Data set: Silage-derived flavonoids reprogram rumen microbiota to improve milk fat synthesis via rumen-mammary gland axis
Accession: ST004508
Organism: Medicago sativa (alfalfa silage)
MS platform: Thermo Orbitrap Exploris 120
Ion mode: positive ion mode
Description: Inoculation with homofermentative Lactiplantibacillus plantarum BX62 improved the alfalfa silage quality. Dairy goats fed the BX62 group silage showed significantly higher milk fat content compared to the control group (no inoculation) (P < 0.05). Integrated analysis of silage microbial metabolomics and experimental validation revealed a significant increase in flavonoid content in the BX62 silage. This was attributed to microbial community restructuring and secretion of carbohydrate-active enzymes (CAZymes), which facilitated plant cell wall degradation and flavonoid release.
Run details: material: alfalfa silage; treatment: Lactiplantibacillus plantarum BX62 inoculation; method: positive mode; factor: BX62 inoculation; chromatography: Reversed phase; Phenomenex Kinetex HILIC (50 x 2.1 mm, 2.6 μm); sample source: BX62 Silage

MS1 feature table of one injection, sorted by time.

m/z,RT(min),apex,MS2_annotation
345.2398,4.91,2.2e7,
277.2160,4.91,1.9e7,
324.2892,4.92,2.1e8,C20H38NO2+
323.2579,4.92,1.2e8,
259.2054,4.92,2.8e7,C18H27O+
368.3157,4.92,1.1e7,
352.3208,4.93,2.2e7,C22H42NO2+
336.3258,4.93,1.7e7,C22H41NO [M+H]+
393.2998,4.93,1.3e7,
305.2473,4.94,1.1e7,
635.2861,4.94,6.7e7,
381.2786,4.95,9.9e6,C26H37O2+
280.2629,4.96,1.2e9,C18H34NO+
559.5193,4.96,2.0e8,C36H67N2O2+
263.2367,4.96,1.3e8,C18H31O+
245.2261,4.97,2.9e7,C18H29+
325.2734,4.97,7.1e7,C20H37O3+
604.5298,4.97,2.3e7,C38H70NO4+
279.2318,4.97,1.8e7,
347.2556,4.97,1.5e7,
609.2703,4.98,3.2e8,
84.0806,4.98,1.3e8,C5H10N+
102.0911,4.98,2.6e7,C5H12NO+
85.0758,4.98,1.1e7,
625.2655,4.99,4.9e7,
651.3174,4.99,6.3e7,C38H43N4O6+
606.5453,4.99,2.5e7,C38H72NO4+
446.3263,4.99,1.3e7,C27H44NO4+
309.2785,5.00,4.0e8,C20H37O2+
591.2605,5.00,2.8e7,
327.2892,5.00,2.2e7,
596.2836,5.03,5.1e7,
594.2528,5.03,2.9e7,
1185.5438,5.04,2.0e7,
592.2674,5.04,1.4e7,
593.2750,5.05,3.9e9,
615.2565,5.05,1.4e7,
297.2786,5.08,2.4e7,
784.5781,5.08,1.3e7,C40H82NO13+
300.2894,5.08,1.2e7,
740.5518,5.09,2.2e7,C38H78NO12+
745.5071,5.09,9.7e6,
349.2734,5.10,1.1e7,C22H37O3+
256.2631,5.11,1.1e9,
84.0806,5.11,5.6e7,C5H10N+
511.5194,5.11,3.9e7,
696.5251,5.11,3.0e7,
701.4804,5.11,1.5e7,
326.3051,5.11,1.4e7,
323.2943,5.11,1.3e7,
626.4833,5.11,1.0e7,
652.4993,5.12,3.0e7,
537.5349,5.13,5.5e7,
637.3016,5.14,5.5e7,
657.4543,5.14,2.5e7,
607.2906,5.14,1.4e9,
282.2786,5.15,2.3e9,C18H36NO+
563.5506,5.15,4.8e8,C36H71N2O2+
265.2523,5.15,3.8e7,C18H33O+
613.4279,5.15,3.0e7,
608.4724,5.15,2.1e7,
247.2418,5.15,1.2e7,C18H31+
569.4020,5.17,2.1e7,
653.2966,5.17,1.4e7,
564.4471,5.17,1.4e7,C30H62NO8+
832.6351,5.17,1.3e7,C42H90NO14+
654.1891,5.17,1.2e7,
600.4170,5.17,1.1e7,
592.4782,5.17,9.8e6,
311.2942,5.18,4.0e7,
392.3157,5.19,4.1e7,FA 18:3 amide of leucine; C24H41NO3 [M+H]+
429.3723,5.19,1.2e7,
788.6089,5.19,1.9e7,
535.2693,5.20,2.4e9,
744.5824,5.21,2.4e7,
1069.5325,5.21,1.2e7,
1155.5690,5.22,1.2e7,
621.3061,5.23,1.5e9,
700.5564,5.23,2.8e7,
84.0806,5.24,4.4e7,
656.5299,5.25,2.5e7,
612.5044,5.27,2.3e7,
349.2734,5.28,1.2e7,C22H37O3+
683.3224,5.29,2.1e7,
551.4244,5.29,1.9e8,
568.4270,5.29,1.4e8,
568.4748,5.29,2.1e7,
635.3225,5.30,5.5e7,
84.0806,5.30,4.9e7,
549.2857,5.32,2.0e8,
524.4520,5.32,1.8e7,C28H62NO7+
789.4217,5.32,1.6e7,
426.3001,5.32,1.5e7,FA 18:3 amide of phenylalanine; C27H39NO3 [M+H]+
529.4074,5.32,9.7e6,C28H58NaO7+
697.3381,5.33,8.2e7,
84.0806,5.33,5.0e7,
567.4197,5.33,1.1e7,C40H55O2+
394.3315,5.34,3.1e7,
480.4258,5.34,1.3e7,C26H58NO6+
508.4570,5.34,1.1e7,
116.0704,5.35,1.0e7,C5H9NO2 [M+H]+
441.3727,5.36,1.0e7,11-oxo-alpha-amyrin; C30H48O2 [M+H]+
284.2942,5.36,1.1e9,
567.5821,5.36,9.9e7,
593.2756,5.36,8.6e7,
427.3569,5.36,2.9e7,
661.3383,5.37,2.8e7,
391.2841,5.37,2.6e7,
593.5977,5.37,2.0e7,
464.4308,5.37,1.2e7,
419.3729,5.37,1.2e7,
310.3102,5.37,1.0e8,
665.2968,5.38,4.4e7,
649.3382,5.38,2.5e7,
429.3730,5.39,1.2e7,C29H49O2+
563.3012,5.40,4.7e8,
336.3259,5.41,2.7e7,C22H41NO [M+H]+
568.4271,5.43,1.0e8,
551.4246,5.44,8.2e7,
675.3539,5.44,5.6e7,
663.3540,5.45,5.0e7,
84.0806,5.46,5.0e7,
356.3159,5.46,1.1e7,C21H41NO3 [M+H]+
463.3782,5.46,1.1e7,C29H51O4+
885.5524,5.48,2.7e7,
370.3315,5.50,3.0e7,C22H44NO3+
639.3332,5.50,1.2e7,
425.3780,5.51,1.1e7,
677.3698,5.54,1.7e7,
84.0806,5.55,4.5e7,
663.4535,5.56,1.4e8,
708.5111,5.56,1.5e7,
706.4959,5.56,1.2e7,
1000.7876,5.60,3.9e7,
338.3413,5.61,5.3e8,C22H44NO+
871.5721,5.61,1.4e8,
570.5093,5.61,1.7e7,
887.5675,5.61,1.1e7,
675.6758,5.61,7.7e7,C44H87N2O2+
312.3259,5.62,1.3e7,C20H42NO+
579.4981,5.67,2.4e7,
429.3723,5.69,1.1e8,C29H49O2+
430.3772,5.69,6.1e7,
445.3673,5.69,6.6e7,C29H49O3+
575.5034,5.69,1.5e7,C37H67O4+
687.4957,5.70,1.3e7,C38H72O8P+
84.0806,5.72,5.2e7,
611.3647,5.75,7.3e7,
656.4225,5.76,1.3e7,
654.4071,5.76,1.2e7,
84.0806,5.77,5.5e7,
102.0911,5.77,1.4e7,C5H12NO+
102.1275,5.80,1.1e7,C6H16N+
554.5144,5.83,1.4e7,C34H67NO4 [M+H]+
84.0806,5.83,6.2e7,C5H10N+
84.0806,5.86,7.8e7,C5H10N+
128.1432,5.86,1.2e7,C8H18N+
102.1275,5.87,1.7e7,C6H16N+
282.2788,5.88,1.4e8,
280.2634,5.88,1.9e7,C18H34NO+
593.2755,5.89,1.6e8,
88.1119,5.89,1.8e7,C5H14N+
535.2705,5.89,1.3e7,
256.2634,5.89,1.2e7,
316.2845,5.89,1.4e7,
102.0912,5.95,1.7e7,C5H12NO+
